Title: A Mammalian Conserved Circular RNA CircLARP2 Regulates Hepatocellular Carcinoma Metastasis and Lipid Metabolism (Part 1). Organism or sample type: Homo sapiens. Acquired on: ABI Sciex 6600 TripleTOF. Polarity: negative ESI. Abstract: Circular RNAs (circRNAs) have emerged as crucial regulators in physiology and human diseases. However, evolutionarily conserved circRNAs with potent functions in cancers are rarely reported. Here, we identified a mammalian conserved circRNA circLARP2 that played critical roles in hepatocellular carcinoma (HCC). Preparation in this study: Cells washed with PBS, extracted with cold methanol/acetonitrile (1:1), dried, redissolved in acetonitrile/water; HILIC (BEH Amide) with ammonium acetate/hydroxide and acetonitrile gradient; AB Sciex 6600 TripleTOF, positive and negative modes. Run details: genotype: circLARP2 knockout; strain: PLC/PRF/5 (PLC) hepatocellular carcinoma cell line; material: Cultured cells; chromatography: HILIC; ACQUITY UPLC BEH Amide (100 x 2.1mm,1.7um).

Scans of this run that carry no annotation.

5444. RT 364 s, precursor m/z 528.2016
Strong: 113.0268; 119.0337; 127.0519; 142.0576; 145.0611; 161.0397; 179.0542; 185.0450; 200.0477

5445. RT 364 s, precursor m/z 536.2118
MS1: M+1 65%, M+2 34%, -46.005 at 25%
Strong: 107.0170; 119.0307; 127.0487; 145.0560; 154.0541; 194.0516; 383.1345; 450.1694; 506.1747; 506.1905; 536.2068

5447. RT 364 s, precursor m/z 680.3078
Strong: 118.0454; 333.1564; 346.0460; 538.9793; 555.9964; 572.1347; 592.9333; 593.2618; 650.2880; 662.2856

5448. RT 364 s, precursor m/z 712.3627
Strong: 668.3165; 668.3456; 668.3637; 680.2990
Weak: 412.1867; 570.9288; 650.2773; 669.3340; 669.3631; 680.3503; 681.2999; 681.3292

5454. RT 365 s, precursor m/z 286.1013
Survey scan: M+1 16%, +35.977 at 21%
Strong: 59.0147; 74.0218; 104.0321; 109.0397; 118.0485; 124.0072; 127.0534; 128.0389; 145.0594; 180.0258
Weak: 99.0037; 128.0246; 140.0334; 188.9321

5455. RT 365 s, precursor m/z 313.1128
Strong: 74.0242; 75.0054; 78.9601; 91.0204; 101.0682; 104.0364; 107.0214; 127.0534; 135.0242; 145.0611; 155.0428

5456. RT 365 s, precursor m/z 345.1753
Strong: 59.0125; 62.9914; 118.0500; 127.0566; 128.0341; 141.0145; 145.0577; 145.0678; 145.0932; 155.0428; 169.0559; 273.1580; 285.1587; 315.1607

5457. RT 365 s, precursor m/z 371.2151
Strong: 78.9639; 83.0484; 187.0402; 200.0556; 216.1388; 243.1681; 315.1558; 353.1975

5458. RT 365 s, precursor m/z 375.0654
Strong: 118.0500; 128.0325; 155.0498; 200.0576; 285.0401

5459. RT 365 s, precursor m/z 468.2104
Strong: 118.0470; 128.0341; 211.1073; 224.1042; 438.1702; 450.1783

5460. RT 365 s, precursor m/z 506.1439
Strong: 59.0093; 61.9906; 71.0114; 100.0410; 101.0173; 118.0546; 164.0385; 179.0524; 200.0497; 468.2136

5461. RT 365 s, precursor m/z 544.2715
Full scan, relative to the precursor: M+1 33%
Strong: 300.1669; 500.2426; 544.2737
Weak: 158.0897; 164.0295; 200.0477; 212.0904; 358.1663; 406.2007; 418.1734; 498.6913; 501.1795; 501.2393; 501.2487

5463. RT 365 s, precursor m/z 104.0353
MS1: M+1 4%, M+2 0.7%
Strong: 74.0242

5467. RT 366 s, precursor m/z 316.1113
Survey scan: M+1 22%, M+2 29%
Strong: 74.0266; 87.0510; 92.0489; 96.9605; 104.0335; 130.0838; 131.0455; 135.0618; 136.0384; 145.0662; 170.9999; 171.0734; 174.0136; 175.0718; 175.0885; 242.0629; 272.0490

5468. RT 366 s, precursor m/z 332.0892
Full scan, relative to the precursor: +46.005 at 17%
Strong: 62.9925; 78.9614; 109.0426; 127.0519; 131.0471; 145.0662; 164.0349
Weak: 74.0193; 100.0354; 104.0321; 104.0392; 128.0310; 131.0375; 167.0450; 171.0036; 175.0681; 203.0780

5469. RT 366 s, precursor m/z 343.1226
Strong: 59.0169; 61.9851; 74.0218; 87.0563; 100.0368; 109.0412; 113.0732; 114.0615; 118.0439; 127.0519; 127.0899; 131.0326; 131.0471; 145.0679; 151.0984; 152.9956; 155.0411; 164.0349; 165.0424; 171.0036; 175.0718; 242.1198

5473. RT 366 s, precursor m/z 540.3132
Strong: 59.0136; 113.0328; 118.0485; 145.0932; 158.0915; 227.1139; 344.1510; 426.2606; 522.2877; 523.2516; 523.2740; 540.3144

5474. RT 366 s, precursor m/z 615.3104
Strong: 571.2747; 615.3018
Weak: 171.0789; 328.9789; 358.1610; 391.9474; 540.2916; 540.3242; 541.2784; 571.3184; 572.2794

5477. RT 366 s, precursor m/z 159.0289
Strong: 59.0158; 99.9258
Weak: 41.9978; 60.9945; 61.9873; 99.9328

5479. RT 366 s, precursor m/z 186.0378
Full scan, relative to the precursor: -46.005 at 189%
Strong: 74.0242; 104.0321
Weak: 83.0267

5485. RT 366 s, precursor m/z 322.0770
Strong: 75.0115; 89.0260; 195.0512
Weak: 59.0136; 84.0155; 85.0114; 85.0308; 87.0563; 89.0167; 97.0242; 99.0079; 101.0258; 111.0058; 113.0239; 118.0531; 129.0234; 131.0423; 136.0532; 154.0506; 154.0629; 159.0293; 177.0387

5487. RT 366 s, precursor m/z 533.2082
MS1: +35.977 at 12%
Strong: 171.0753; 392.1699
Weak: 88.0371; 89.0234; 100.0382; 104.0350; 119.0291; 127.0835; 160.0622; 167.0450; 211.0644

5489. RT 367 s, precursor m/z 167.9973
Strong: 80.9642

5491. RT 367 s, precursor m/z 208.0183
Strong: 59.0136; 80.9187; 96.0453

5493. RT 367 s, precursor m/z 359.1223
Strong: 74.0157; 74.0230; 100.0213; 104.0364; 131.0487; 144.0289; 171.0789; 211.0746; 228.0890; 271.2084; 272.0884

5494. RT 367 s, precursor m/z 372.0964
Strong: 59.0136; 78.9626; 104.0335; 113.9850; 118.0439; 128.0373; 150.9792; 175.0681; 188.9398; 195.0492; 200.0477; 223.0453; 300.0404; 330.0987

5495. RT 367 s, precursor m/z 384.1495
Strong: 59.0115; 74.0266; 100.0452; 101.0216; 113.0269; 118.0500; 119.0368; 128.0373; 140.0351; 209.0564; 210.1081

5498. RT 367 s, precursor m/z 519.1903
Strong: 171.0808; 392.1588
Weak: 172.0728; 177.0369; 354.8447; 374.9822; 394.9882; 414.1433; 430.2035; 459.3354

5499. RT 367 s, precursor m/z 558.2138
Strong: 131.0439; 171.0734; 175.0699; 176.0604; 392.1671; 459.3204

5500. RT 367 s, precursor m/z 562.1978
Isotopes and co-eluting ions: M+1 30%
Strong: 74.0254; 89.0220; 113.0284; 118.0485; 131.0327; 149.0431; 149.0534; 161.0343; 161.0486; 175.0736; 281.0851; 472.8863; 558.2452; 562.2062

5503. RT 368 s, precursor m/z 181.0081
Strong: 59.0180; 71.0173

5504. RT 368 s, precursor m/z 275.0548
Strong: 74.0230; 78.9539; 96.9660; 118.0516; 152.9904; 170.9981; 183.0074; 183.0207; 201.0188; 205.1618

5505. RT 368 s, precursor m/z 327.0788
Strong: 78.9651; 99.0526; 104.0321; 104.0407; 118.0592; 128.0373; 129.1000; 159.0753; 171.0146; 183.0055; 188.9340

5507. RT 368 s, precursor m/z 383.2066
Strong: 59.0147; 113.0254; 114.0585; 184.1478; 321.0552; 322.0504; 341.2143; 383.2033

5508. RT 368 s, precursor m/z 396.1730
Strong: 42.9999; 299.0506; 321.0501; 396.1704

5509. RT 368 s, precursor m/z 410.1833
Strong: 128.0310; 151.1018; 157.0368; 188.9282; 193.1093; 200.0517; 245.9853; 410.1781

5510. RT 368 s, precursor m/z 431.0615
Strong: 59.0093; 59.0147; 104.0321; 128.0358; 168.0399; 200.0477; 200.0557; 201.0606; 223.0307; 242.1154; 290.0796; 309.1160; 351.1645; 410.1667

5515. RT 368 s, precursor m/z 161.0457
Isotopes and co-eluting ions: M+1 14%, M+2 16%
Strong: 59.0190

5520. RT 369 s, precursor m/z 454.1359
Strong: 72.9881; 104.0363; 116.0676; 134.0430; 141.0128; 228.0614; 349.0873; 424.1801

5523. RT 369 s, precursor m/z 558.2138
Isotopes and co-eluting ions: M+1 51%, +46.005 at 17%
Strong: 131.0471; 175.0680; 264.1439
Weak: 87.0523; 179.0504; 290.0795; 308.1186; 418.1734; 514.2521; 529.1337; 529.1531

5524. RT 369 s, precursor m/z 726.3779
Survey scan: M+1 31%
Strong: 726.3706
Weak: 175.0661; 468.2530; 471.2498; 517.1910

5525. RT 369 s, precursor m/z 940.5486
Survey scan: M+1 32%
Strong: 696.3755; 726.3441; 726.3857; 727.3783; 821.0801; 835.0460; 853.0280; 910.4877; 910.5174; 910.5555

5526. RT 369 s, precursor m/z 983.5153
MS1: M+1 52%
Strong: 983.5031
Weak: 726.3478; 726.3782; 726.4009; 891.5039; 940.5036; 940.5682; 941.5554; 980.3901

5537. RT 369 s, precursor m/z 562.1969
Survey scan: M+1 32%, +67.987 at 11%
Strong: 74.0266; 89.0273; 104.0349; 113.0238; 118.0485; 131.0342; 143.0356; 145.0611; 149.0448; 161.0432; 179.0316; 179.0523; 281.0850
Weak: 85.0321; 95.0126; 119.0276; 220.0774; 221.0645; 263.0785; 310.1172; 321.0400; 341.1805

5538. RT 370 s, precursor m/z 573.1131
Strong: 74.0048; 104.0363; 113.0238; 118.0469; 131.0326; 132.0350; 149.0448; 151.9770; 151.9892; 152.9938; 161.0468; 224.1021; 224.1147; 233.0839; 253.1282; 259.0532; 281.0897; 298.1521; 342.1414; 376.1285; 495.1173; 495.1298

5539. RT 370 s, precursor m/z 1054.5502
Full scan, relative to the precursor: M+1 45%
Strong: 1054.5516

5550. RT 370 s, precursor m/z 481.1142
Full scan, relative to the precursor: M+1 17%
Strong: 71.0114; 85.0308; 89.0247; 113.0224; 131.0327; 161.0486
Weak: 59.0180; 71.0173; 95.0153; 114.0255; 118.0470; 132.9002; 143.0424; 149.0465; 150.0466; 151.0414; 161.0361; 162.0452; 169.0249; 177.0574; 321.0451; 481.1138

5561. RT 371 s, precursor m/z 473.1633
Strong: 113.0224; 131.0455
Weak: 85.0295; 113.0388; 114.0225; 152.9956; 161.0504; 171.0036; 179.0449; 217.0032; 276.9238; 316.9119; 320.9469

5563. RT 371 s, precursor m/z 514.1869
Strong: 78.9589; 89.0247; 104.0364; 119.0291; 131.0455; 143.0374; 161.0415; 179.0580; 221.0666; 409.2054
Weak: 113.0313; 149.0431; 274.9864; 387.2463; 440.9984

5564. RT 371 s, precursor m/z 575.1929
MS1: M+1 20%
Strong: 113.0254; 113.0328; 119.0337; 131.0439; 149.0431; 152.9973; 161.0397; 171.0018; 185.0221; 197.0225; 242.0738; 243.0827; 244.0806; 440.9896; 515.0300

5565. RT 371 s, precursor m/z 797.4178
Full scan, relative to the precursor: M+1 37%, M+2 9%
Strong: 797.4095
Weak: 767.3752; 767.3986; 794.8800; 794.9156

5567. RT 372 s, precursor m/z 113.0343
Strong: 57.0346; 68.9940

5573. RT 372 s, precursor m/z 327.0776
Strong: 78.9589; 152.9955; 168.0434; 242.0803
Weak: 59.0179; 128.0341; 171.0017

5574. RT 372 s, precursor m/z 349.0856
Strong: 152.9973; 168.0398; 177.0424; 195.0531; 242.0825
Weak: 75.0066; 89.0220; 99.0078; 118.0530; 128.0309; 185.0144

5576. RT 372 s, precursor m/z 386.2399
Strong: 74.0241; 78.9651; 88.0397; 101.0653; 104.0335; 118.0546; 129.0313; 130.0501; 144.1098; 145.0644; 166.0838; 184.1058; 214.1437; 214.1560; 240.1711; 242.0737; 258.1809; 294.9387; 342.2349; 342.2635

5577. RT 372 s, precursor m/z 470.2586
Strong: 87.0064; 114.0554; 115.0540; 131.0422; 144.1165; 145.0526; 145.0627; 153.0042; 226.1534; 242.0737; 242.1481; 294.0345; 325.1796; 342.2505; 386.2375; 396.2541; 470.2589

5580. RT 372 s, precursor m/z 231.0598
Strong: 74.0266; 104.0392

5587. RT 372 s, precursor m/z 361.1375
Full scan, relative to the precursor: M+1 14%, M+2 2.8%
Strong: 74.0266; 104.0335
Weak: 242.0781

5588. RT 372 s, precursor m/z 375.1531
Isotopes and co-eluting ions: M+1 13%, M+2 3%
Strong: 74.0254; 104.0363; 118.0484
Weak: 168.0379; 242.0803

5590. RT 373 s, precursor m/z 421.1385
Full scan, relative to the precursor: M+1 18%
Strong: 164.0384
Weak: 62.9925; 100.0381; 101.0258; 118.0484; 127.0502; 145.0103; 145.0559; 152.9851; 165.0369; 168.0379; 207.0336; 241.0211; 242.0825

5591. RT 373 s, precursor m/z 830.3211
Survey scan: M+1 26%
Strong: 242.0781; 316.1143; 428.1017
Weak: 78.9576; 100.0438; 164.0348; 168.0434; 171.0035; 185.0240; 243.0804; 442.1173; 499.1776; 573.1063; 573.2139; 685.1892; 830.3181

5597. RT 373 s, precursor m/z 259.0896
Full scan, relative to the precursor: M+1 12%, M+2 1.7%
Strong: 74.0254; 118.0515
Weak: 41.9996; 78.9576; 102.0551; 105.0406; 113.0358; 114.0389; 115.0224; 128.0341; 130.0869; 131.0455; 132.0463; 140.0350; 145.0661; 182.0600

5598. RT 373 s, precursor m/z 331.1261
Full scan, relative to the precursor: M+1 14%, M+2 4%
Strong: 74.0242; 152.9990; 168.0434; 242.0737
Weak: 72.9989; 78.9589; 118.0485; 127.0502; 137.0300; 168.0580; 171.0035; 172.0064; 188.1063; 197.1270; 243.0783
